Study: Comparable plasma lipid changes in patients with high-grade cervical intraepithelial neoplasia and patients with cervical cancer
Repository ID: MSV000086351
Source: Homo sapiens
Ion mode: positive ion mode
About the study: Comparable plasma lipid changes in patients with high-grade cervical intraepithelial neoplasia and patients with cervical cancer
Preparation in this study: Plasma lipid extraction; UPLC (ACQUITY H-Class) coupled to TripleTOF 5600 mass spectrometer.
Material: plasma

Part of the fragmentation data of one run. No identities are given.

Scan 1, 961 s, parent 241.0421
139.9971 / 28
163.9922 / 17
180.9769 / 22
181.0168 / 45
181.0206 / 100
181.0244 / 72
181.9799 / 17
182.9896 / 33
241.0403 / 67
241.0447 / 67

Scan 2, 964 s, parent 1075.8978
1028.8018 / 16
1075.8888 / 74
1075.9026 / 100

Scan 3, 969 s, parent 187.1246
88.0221 / 8
104.9919 / 15
104.9963 / 12
127.9537 / 27
127.9601 / 23
127.9633 / 15
145.1013 / 15
169.9673 / 100
169.9710 / 46
187.1216 / 58
187.1255 / 96

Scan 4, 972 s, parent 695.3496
59.0622 / 4
695.3438 / 72
695.3587 / 100

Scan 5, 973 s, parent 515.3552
329.2032 / 33
329.2083 / 50
457.2813 / 25
457.2873 / 41
457.2994 / 100
457.3055 / 91
515.3524 / 58

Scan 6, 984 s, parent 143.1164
83.9996 / 9
84.0799 / 18
84.0838 / 18
101.0385 / 9
101.0725 / 9
101.0953 / 9
101.1081 / 18
101.1123 / 14
102.0907 / 18
143.1151 / 100
143.1202 / 59

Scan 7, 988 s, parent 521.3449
179.0242 / 11
463.2843 / 45
463.2935 / 100
463.2996 / 89
463.3087 / 78
505.1155 / 11
521.3466 / 45

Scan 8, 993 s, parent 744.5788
744.2374 / 9
744.4301 / 26
744.4456 / 17
744.4532 / 26
744.5034 / 9
744.5304 / 22
744.5496 / 56
744.5689 / 61
744.5767 / 83
744.5844 / 74
744.5959 / 100
744.6036 / 48
744.6499 / 22
744.9584 / 13

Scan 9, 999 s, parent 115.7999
72.0834 / 4
74.0982 / 100

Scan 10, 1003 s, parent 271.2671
57.0728 / 4
185.9871 / 9
212.9484 / 9
271.2652 / 100
271.2698 / 50

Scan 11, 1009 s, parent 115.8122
72.0807 / 5
74.0991 / 100

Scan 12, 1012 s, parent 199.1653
69.0710 / 21
111.1158 / 37
157.9745 / 53
158.0046 / 27
158.0082 / 73
158.0117 / 100
158.0171 / 63
199.1650 / 68
199.1690 / 63

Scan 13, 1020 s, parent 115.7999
72.0857 / 5
74.0992 / 100

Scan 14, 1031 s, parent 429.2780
88.1146 / 12
173.0312 / 12
341.0181 / 12
371.1577 / 12
429.2785 / 100

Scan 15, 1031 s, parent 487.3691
429.2551 / 36
429.2756 / 100
429.2873 / 36
487.3676 / 76
487.3738 / 64

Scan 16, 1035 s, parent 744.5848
744.2448 / 9
744.4144 / 9
744.4375 / 17
744.4490 / 17
744.5068 / 13
744.5454 / 17
744.5609 / 39
744.5685 / 100
744.5801 / 70
744.5917 / 74
744.6110 / 39
744.6264 / 13
744.6379 / 13
744.8963 / 17

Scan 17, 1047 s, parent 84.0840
84.0538 / 18
84.0784 / 50
84.0810 / 100
84.0849 / 68
84.0875 / 36
84.1212 / 4

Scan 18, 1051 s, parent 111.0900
55.0239 / 6
55.0543 / 6
68.0497 / 6
68.0578 / 12
69.0710 / 12
69.0769 / 6
70.0419 / 6
70.0656 / 25
83.0569 / 12
111.0889 / 100

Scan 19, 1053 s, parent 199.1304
69.0731 / 10
80.9494 / 10
98.9725 / 16
98.9753 / 16
111.1154 / 21
111.1184 / 21
157.1262 / 10
157.9739 / 21
158.0077 / 31
158.0112 / 31
158.0165 / 47
199.1286 / 100
199.1325 / 53

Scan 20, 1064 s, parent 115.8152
72.0832 / 5
74.0992 / 100

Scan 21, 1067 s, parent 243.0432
141.9932 / 30
141.9966 / 39
165.9936 / 17
183.0160 / 39
183.0198 / 65
183.0237 / 65
183.0294 / 35
183.9768 / 13
184.9881 / 26
187.1486 / 17
243.0424 / 100
243.0468 / 57

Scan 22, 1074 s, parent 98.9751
54.9851 / 13
54.9893 / 13
54.9935 / 13
55.0061 / 4
56.0040 / 4
56.9735 / 4
57.0727 / 4
58.0654 / 9
58.0815 / 9
80.9726 / 9
97.0022 / 4
98.9742 / 100
98.9784 / 73

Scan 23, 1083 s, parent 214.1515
84.0812 / 11
127.0778 / 5
127.0858 / 11
197.1362 / 5
199.1310 / 5
214.1479 / 50
214.1520 / 100

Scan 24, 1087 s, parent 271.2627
55.0574 / 5
59.0698 / 10
117.0871 / 10
128.9464 / 10
128.9545 / 16
211.1356 / 10
271.2649 / 100

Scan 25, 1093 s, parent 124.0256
54.0513 / 16
82.9937 / 16
83.0001 / 67
83.0040 / 51
83.0607 / 51
83.0658 / 33
111.0038 / 33
124.0222 / 67
124.0254 / 100

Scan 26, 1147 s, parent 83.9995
83.9153 / 4
84.0214 / 4
84.0408 / 4
84.0551 / 15
84.0771 / 88
84.0810 / 100

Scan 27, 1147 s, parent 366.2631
85.0828 / 5
88.1081 / 22
88.1134 / 100
88.1173 / 39
366.2628 / 55

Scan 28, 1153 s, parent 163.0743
77.0406 / 38
89.0575 / 58
89.0735 / 38
101.0936 / 38
102.9660 / 77
102.9746 / 38
107.0706 / 100
163.0738 / 100
